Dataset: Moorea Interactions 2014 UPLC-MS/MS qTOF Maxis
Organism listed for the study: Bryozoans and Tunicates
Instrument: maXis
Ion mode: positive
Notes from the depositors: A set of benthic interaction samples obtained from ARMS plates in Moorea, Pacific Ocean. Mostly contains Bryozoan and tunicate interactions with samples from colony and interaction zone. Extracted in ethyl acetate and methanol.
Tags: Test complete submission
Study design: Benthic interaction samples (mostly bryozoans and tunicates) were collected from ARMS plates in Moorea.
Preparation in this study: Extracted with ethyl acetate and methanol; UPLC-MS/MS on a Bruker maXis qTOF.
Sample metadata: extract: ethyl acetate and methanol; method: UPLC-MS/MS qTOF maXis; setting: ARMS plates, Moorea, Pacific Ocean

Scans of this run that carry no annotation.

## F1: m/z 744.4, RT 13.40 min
m/z: 183.8; 111.7; 154.8; 168.3; 172.8; 285.4; 503.8; 519.7; 577.8; 649.4; 698.4; 320.7; 555.5; 569.7; 665.7; 654.3; 260.9; 324.4
int: 100; 18; 14; 14; 14; 13; 12; 11; 11; 11; 11; 11; 11; 11; 11; 10; 10; 10

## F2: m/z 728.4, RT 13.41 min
m/z: 573.6; 542.5; 533.4; 155.8; 364.7; 113.8; 728.4; 555.6; 573.7; 220.8; 505.5; 257.8; 454.5; 540.4; 710.4; 273.8; 584.0; 669.4
int: 100; 26; 23; 21; 20; 19; 18; 17; 16; 16; 16; 15; 15; 15; 15; 14; 14; 14

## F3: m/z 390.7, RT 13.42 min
m/z: 148.8; 318.4; 248.5; 323.7; 109.1; 364.3; 388.3; 266.5; 177.7; 277.2; 292.5; 149.8; 182.7; 246.5; 306.9; 354.3; 257.5; 136.7
int: 100; 85; 68; 60; 56; 55; 55; 53; 49; 49; 49; 46; 46; 46; 45; 45; 44; 43

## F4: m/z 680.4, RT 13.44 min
m/z: 541.6; 520.7; 565.6; 438.9; 502.7; 277.8; 162.9; 523.6; 163.9; 521.7; 280.8; 605.1; 528.9; 125.9; 439.1; 543.6; 646.8; 264.9
int: 100; 62; 42; 34; 34; 32; 32; 28; 28; 28; 26; 26; 25; 24; 24; 24; 24; 23

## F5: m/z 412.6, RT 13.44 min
m/z: 412.6; 177.7; 301.7; 284.7; 398.5; 299.4; 391.6; 188.7; 368.6; 387.7; 352.3; 254.7; 382.7; 186.8; 194.7; 337.7; 344.7; 372.0
int: 100; 65; 63; 61; 61; 59; 59; 57; 57; 57; 56; 54; 52; 51; 51; 51; 51; 51

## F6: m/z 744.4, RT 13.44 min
m/z: 183.8; 384.7; 617.7; 613.7; 353.7; 659.8; 624.8; 651.2; 534.5; 366.7; 556.4; 682.9; 556.1; 614.7; 60.8; 408.2; 267.2; 367.7
int: 100; 36; 35; 32; 31; 30; 27; 26; 25; 24; 23; 23; 22; 22; 22; 21; 20; 20

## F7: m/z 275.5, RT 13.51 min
m/z: 234.6; 198.6; 216.6; 252.6; 45.7; 198.6; 182.7; 203.6; 217.6; 223.6; 201.6; 84.0; 234.0; 205.2; 130.7; 149.7; 183.6; 152.7
int: 100; 56; 48; 31; 27; 25; 23; 23; 23; 23; 21; 20; 20; 19; 19; 18; 18; 17

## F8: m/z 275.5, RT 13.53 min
m/z: 198.6; 234.6; 216.6; 168.7; 134.7; 166.6; 198.6; 261.0; 152.7; 199.6; 272.0; 167.6; 235.6; 158.7; 273.8; 211.6; 172.7; 218.6
int: 100; 63; 39; 31; 30; 19; 19; 18; 18; 18; 18; 17; 17; 16; 16; 15; 15; 15

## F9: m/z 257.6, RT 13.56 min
m/z: 234.6; 200.6; 254.5; 198.6; 236.6; 204.6; 187.6; 216.6; 118.9; 178.7; 217.6; 199.6; 134.7; 212.6; 50.6; 165.6; 211.6; 237.2
int: 100; 89; 81; 73; 62; 50; 50; 44; 43; 43; 42; 40; 38; 38; 37; 36; 34; 23

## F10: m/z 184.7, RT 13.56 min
m/z: 97.8; 156.7; 97.8; 172.7; 101.8; 77.5; 158.7; 133.8; 66.7; 160.4; 112.8; 113.8; 132.8; 142.8; 184.7; 148.7; 78.9; 98.9
int: 100; 78; 63; 44; 41; 40; 40; 38; 38; 38; 34; 33; 33; 33; 33; 31; 30; 14

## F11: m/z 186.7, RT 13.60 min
m/z: 133.8; 152.7; 163.7; 157.7; 125.8; 142.8; 116.8; 132.2; 75.4; 143.7; 152.2; 104.8; 129.8; 97.8; 118.8; 174.7; 124.8; 101.1
int: 100; 55; 55; 53; 52; 50; 49; 49; 48; 47; 43; 42; 42; 40; 38; 38; 36; 34

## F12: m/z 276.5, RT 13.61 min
m/z: 234.6; 198.6; 273.8; 216.6; 235.6; 136.7; 164.7; 155.4; 191.6; 217.6; 48.6; 134.7; 249.7; 272.8; 190.8; 192.6; 219.5; 159.2
int: 100; 71; 46; 39; 24; 19; 19; 17; 17; 17; 16; 16; 16; 16; 16; 16; 16; 15
